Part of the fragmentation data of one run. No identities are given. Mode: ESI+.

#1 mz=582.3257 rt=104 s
<productMz>129.102 215.141 240.129 343.239 351.161 368.203 212.103 84.083 565.305 241.125 303.137 195.075 352.177 465.252 250.117 312.114 226.147 255.129</productMz>
<intensity>9999 9320 5151 4775 3872 3271 2707 2293 1992 1730 1654 1616 1542 1542 1504 1428 1390 1354</intensity>

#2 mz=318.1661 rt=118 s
<productMz>300.173 227.121 301.171 244.167 203.118 102.091 70.063 255.112 209.127 287.162 153.114 307.168 85.069 228.104 120.087 152.126 185.082 130.070</productMz>
<intensity>9999 5214 3921 3720 2392 2325 2292 1694 1661 1528 1362 1362 1295 1262 1229 1229 1229 1196</intensity>

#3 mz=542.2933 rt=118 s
<productMz>244.130 245.135 186.089 147.079 227.103 226.117 282.142 299.166 296.164 169.060 158.088 300.184 246.121 442.491 240.128 318.146 332.139 168.072</productMz>
<intensity>9999 2246 2232 1770 1572 1123 964 911 871 793 660 594 581 542 528 528 515 502</intensity>

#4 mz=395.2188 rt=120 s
<productMz>110.073 266.127 155.092 249.099 217.118 328.139 70.066 221.107 363.177 111.076 267.125 199.104 181.095 339.205 248.118 300.144 346.141 86.097</productMz>
<intensity>9999 9350 8339 7416 7040 2944 1976 1933 1544 1341 1241 1082 1068 1068 1010 938 938 823</intensity>

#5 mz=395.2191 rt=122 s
<productMz>266.128 110.072 155.094 249.101 70.065 217.118 339.201 363.170 276.165 267.126 345.172 208.114 221.097 272.155 86.099 183.152 231.088 321.194</productMz>
<intensity>9999 9657 8222 4262 3313 2768 1999 1798 1717 1373 1293 1152 1131 1091 1070 1030 1030 1010</intensity>

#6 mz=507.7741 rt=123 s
<productMz>217.117 314.174 346.158 474.210 345.173 155.098 213.120 473.225 363.184 110.071 491.239 266.126 191.079 237.118 235.122 209.082 70.066 446.211</productMz>
<intensity>9999 6659 3596 3559 3230 2881 2771 2661 2514 2422 2184 2092 1835 1542 1412 1394 1229 1211</intensity>

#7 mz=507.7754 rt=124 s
<productMz>217.118 314.171 474.217 110.073 346.154 266.125 363.176 208.108 213.127 345.167 191.084 491.237 364.180 337.191 218.125 328.174 209.100 237.117</productMz>
<intensity>9999 8197 4272 4201 3664 3474 3340 2295 2287 1963 1822 1744 1631 1582 1511 1511 1483 1455</intensity>

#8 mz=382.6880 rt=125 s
<productMz>110.074 266.121 155.091 147.113 301.154 217.124 235.119 259.136 219.097 215.145 300.151 249.096 183.156 277.112 363.173 84.082 213.093 251.126</productMz>
<intensity>9999 9950 9501 6249 5698 5497 5200 4399 4199 4150 3850 3798 3650 3501 3401 3300 3249 3149</intensity>

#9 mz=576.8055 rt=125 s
<productMz>217.120 406.222 331.161 428.214 314.171 363.178 229.152 211.137 244.131 419.703 266.130 345.173 249.103 251.132 315.161 267.129 297.141 155.093</productMz>
<intensity>9999 4702 4453 4401 3930 3010 2785 2239 2164 2164 2064 1940 1915 1865 1841 1816 1716 1592</intensity>

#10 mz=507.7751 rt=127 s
<productMz>266.126 217.117 314.174 199.144 213.122 363.178 191.081 474.212 110.072 70.065 180.106 337.190 364.191 155.092 218.117 208.110 235.120 328.168</productMz>
<intensity>9999 9257 9125 7641 7475 6498 5351 4714 4343 4243 3466 3198 3029 2995 2995 2895 2390 2256</intensity>

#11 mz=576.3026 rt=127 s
<productMz>314.171 217.117 428.214 331.164 363.186 314.657 235.121 245.128 315.165 110.070 70.063 215.143 216.098 259.128 207.127 181.095 246.139 155.094</productMz>
<intensity>9999 9076 7450 6357 3669 3137 2744 2408 2325 2129 2101 2101 1848 1848 1737 1709 1709 1681</intensity>

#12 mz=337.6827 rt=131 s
<productMz>244.131 233.129 143.119 147.076 70.067 227.106 130.049 136.073 245.131 72.083 86.099 84.046 254.115 116.008 198.094 257.121 278.022 73.083</productMz>
<intensity>9999 9843 7836 7289 6039 4453 4140 3437 2447 1666 1666 1537 1328 1120 1067 1067 1042 989</intensity>

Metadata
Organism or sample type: Pseudomonas aeruginosa
Instrument: microTOF LC
Extract: ethyl acetate/methanol
Genotype: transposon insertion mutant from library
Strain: PA14
Title: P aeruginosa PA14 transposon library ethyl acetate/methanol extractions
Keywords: proteomics
Accession: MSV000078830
